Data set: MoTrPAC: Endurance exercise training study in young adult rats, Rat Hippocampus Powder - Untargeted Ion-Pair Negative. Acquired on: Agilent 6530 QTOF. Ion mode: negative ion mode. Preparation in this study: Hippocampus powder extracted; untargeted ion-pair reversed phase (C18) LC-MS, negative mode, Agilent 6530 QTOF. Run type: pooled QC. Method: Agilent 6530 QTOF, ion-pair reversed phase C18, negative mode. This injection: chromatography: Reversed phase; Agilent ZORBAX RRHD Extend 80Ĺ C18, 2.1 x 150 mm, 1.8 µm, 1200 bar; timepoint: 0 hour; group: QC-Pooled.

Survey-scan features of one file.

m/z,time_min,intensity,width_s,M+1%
423.225,14.68,1.7e3,6,-
1126.037,14.68,1.3e3,6,-
1162.039,14.68,1.2e3,8,-
1176.030,14.68,1.2e3,11,-
728.644,14.68,1.1e3,8,-
578.373,14.68,1.1e3,7,-
882.607,14.68,9.7e2,7,-
397.225,14.70,2.5e3,7,-
586.327,14.70,1.8e3,8,45
512.311,14.70,1.6e3,17,-
551.323,14.70,1.5e3,8,-
982.020,14.70,1.4e3,14,-
143.991,14.70,1.3e3,21,-
735.414,14.70,1.3e3,6,-
1166.690,14.70,1.3e3,13,-
1142.037,14.70,1.2e3,8,-
1186.043,14.70,1.2e3,6,-
1196.044,14.70,1.0e3,11,-
389.309,14.71,3.7e3,12,31
728.266,14.71,2.9e3,7,25
810.599,14.71,2.6e3,12,-
1040.037,14.71,1.8e3,8,-
526.316,14.71,1.6e3,10,-
1166.046,14.71,1.2e3,12,-
1120.041,14.71,1.1e3,6,-
1158.043,14.71,1.0e3,4,72
1130.039,14.71,1.0e3,11,-
931.464,14.73,3.7e3,6,58
1038.424,14.73,3.5e3,5,54
297.154,14.73,2.4e3,10,-
1123.402,14.73,2.0e3,6,75
632.281,14.73,1.6e3,16,-
468.283,14.73,1.6e3,8,-
725.291,14.73,1.6e3,4,-
469.029,14.73,1.4e3,12,-
813.243,14.73,1.4e3,5,-
528.474,14.73,1.4e3,9,-
597.305,14.73,1.3e3,6,-
558.295,14.73,1.2e3,8,-
1068.009,14.73,1.0e3,10,-
786.269,14.75,3.7e3,7,36
783.294,14.75,3.6e3,7,46
1129.155,14.75,3.5e3,6,41
570.330,14.75,2.7e3,12,48
485.281,14.75,1.8e3,9,-
865.296,14.75,1.6e3,4,-
871.247,14.75,1.3e3,7,-
845.183,14.76,3.5e3,6,31
1137.540,14.76,2.1e3,5,-
902.423,14.76,2.1e3,8,57
672.252,14.76,2.0e3,8,-
1015.137,14.76,1.9e3,8,-
667.622,14.76,1.9e3,19,-
1100.109,14.76,1.9e3,7,-
868.272,14.76,1.7e3,5,58
881.449,14.76,1.3e3,5,-
985.003,14.76,1.1e3,12,-
522.303,14.78,4.0e3,9,40
494.333,14.78,3.1e3,12,-
930.159,14.78,2.3e3,6,-
637.277,14.78,1.9e3,6,-
945.479,14.78,1.7e3,6,-
495.299,14.78,1.4e3,28,-
916.438,14.80,1.8e3,4,79
495.332,14.80,1.7e3,7,-
938.421,14.80,1.3e3,5,-
1106.010,14.80,1.3e3,8,-
730.621,14.81,3.2e3,12,-
253.217,14.81,2.7e3,8,-
894.460,14.81,2.2e3,6,58
822.613,14.81,2.0e3,12,58
497.316,14.81,2.0e3,9,-
561.357,14.81,1.8e3,11,-
741.809,14.81,1.7e3,12,-
996.740,14.81,1.7e3,13,-
725.228,14.81,1.7e3,5,-
629.248,14.81,1.5e3,6,-
967.464,14.81,1.5e3,9,-
489.190,14.81,1.5e3,7,-
727.641,14.81,1.4e3,12,-
323.188,14.81,1.2e3,5,-
1052.440,14.81,1.2e3,6,68
402.295,14.81,1.1e3,6,-
1168.028,14.81,9.8e2,8,-
557.384,14.83,3.9e3,5,-
616.252,14.83,3.3e3,7,-
651.377,14.83,2.9e3,6,-
779.208,14.83,2.4e3,5,-
328.190,14.83,1.8e3,7,-
669.298,14.83,1.4e3,7,-
701.225,14.83,1.4e3,6,-
475.330,14.83,1.2e3,19,-
637.356,14.83,1.2e3,11,-
857.461,14.83,1.0e3,5,-
387.026,14.83,9.8e2,13,-
653.197,14.85,3.4e3,5,-
694.235,14.86,4.1e3,6,-
868.514,14.86,3.1e3,7,-
571.288,14.86,3.1e3,10,-
673.359,14.86,2.6e3,6,-
582.283,14.86,2.5e3,4,-
1005.006,14.86,2.2e3,6,-
493.337,14.86,1.9e3,13,-
738.278,14.86,1.6e3,6,-
668.627,14.86,1.3e3,12,-
869.565,14.86,1.2e3,9,-
388.180,14.86,1.0e3,6,-
554.301,14.88,2.0e3,11,-
494.261,14.90,3.6e3,9,34
834.987,14.90,3.2e3,7,-
1089.918,14.90,2.1e3,9,-
1039.958,14.90,1.9e3,9,-
1004.930,14.90,1.7e3,8,-
554.260,14.90,1.7e3,9,-
674.311,14.90,1.4e3,8,-
911.698,14.90,1.1e3,8,-
787.552,14.90,1.1e3,9,-
576.334,14.90,9.8e2,9,-
973.302,14.91,3.6e3,5,-
730.566,14.91,2.8e3,9,-
957.357,14.91,2.5e3,7,57
1042.329,14.91,2.1e3,7,52
810.538,14.91,1.8e3,9,-
656.781,14.91,1.1e3,9,-
892.448,14.95,4.1e3,5,43
483.238,14.95,3.7e3,5,-
688.235,14.95,3.5e3,8,39
1091.528,14.95,3.3e3,5,63
949.095,14.95,3.2e3,9,36
1071.464,14.95,3.1e3,6,-
826.409,14.95,2.9e3,9,-
708.297,14.95,2.7e3,6,50
1034.066,14.95,2.4e3,9,-
884.187,14.95,2.3e3,6,41
1156.436,14.95,2.2e3,5,-
776.177,14.95,2.0e3,5,-
552.233,14.95,1.9e3,5,-
303.210,14.95,1.8e3,6,-
1176.500,14.95,1.8e3,5,58
977.421,14.95,1.5e3,6,-
773.203,14.95,1.3e3,6,-
668.578,14.95,1.3e3,9,-
836.393,14.95,1.0e3,9,-
1152.502,14.96,4.1e3,5,-
1025.485,14.96,4.1e3,5,66
691.246,14.96,4.0e3,9,-
711.271,14.96,2.6e3,6,-
1119.037,14.96,2.5e3,9,27
1047.466,14.96,2.3e3,5,80
597.260,14.96,2.2e3,6,-
715.250,14.96,2.0e3,5,-
446.253,14.96,1.8e3,5,-
869.457,14.96,1.8e3,9,-
1054.127,14.96,1.4e3,5,-
953.426,14.96,1.3e3,12,-
471.967,14.96,9.9e2,9,-
1139.099,14.96,9.8e2,5,-
755.154,14.98,3.7e3,5,-
671.186,14.98,2.0e3,6,-
685.301,14.98,1.9e3,5,-
799.216,14.98,1.9e3,6,71
848.387,14.98,1.8e3,9,-
925.097,14.98,1.7e3,5,-
822.551,14.98,1.3e3,6,-
969.157,14.98,1.3e3,6,-
143.980,14.98,1.2e3,5,-
604.355,15.01,3.0e3,9,-
587.266,15.01,1.2e3,10,-
494.333,15.03,2.3e3,17,-
130.945,15.03,2.2e3,12,-
840.189,15.03,2.2e3,5,-
495.140,15.03,2.0e3,5,-
410.162,15.03,1.9e3,8,-
297.153,15.03,1.8e3,16,-
822.613,15.03,1.7e3,25,-
590.395,15.03,1.5e3,7,-
396.147,15.03,1.4e3,5,-
776.279,15.03,1.4e3,6,-
543.309,15.03,1.2e3,5,-
750.072,15.03,1.1e3,15,-
580.117,15.03,1.1e3,13,-
1116.189,15.03,1.1e3,4,-
1089.988,15.03,1.1e3,11,-
835.054,15.03,1.1e3,7,-
1053.342,15.03,9.8e2,6,-
882.533,15.05,2.0e3,8,50
496.268,15.05,2.0e3,6,-
727.379,15.05,1.7e3,14,-
666.302,15.05,1.5e3,6,-
758.423,15.05,1.4e3,6,-
840.478,15.05,1.2e3,13,-
921.234,15.05,1.2e3,6,-
506.181,15.05,1.1e3,6,-
663.325,15.05,1.1e3,8,-
387.025,15.05,1.1e3,46,-
864.481,15.05,1.1e3,4,-
882.617,15.05,1.1e3,15,-
660.348,15.05,9.9e2,17,-
337.206,15.06,4.1e3,6,-
509.156,15.06,3.9e3,10,-
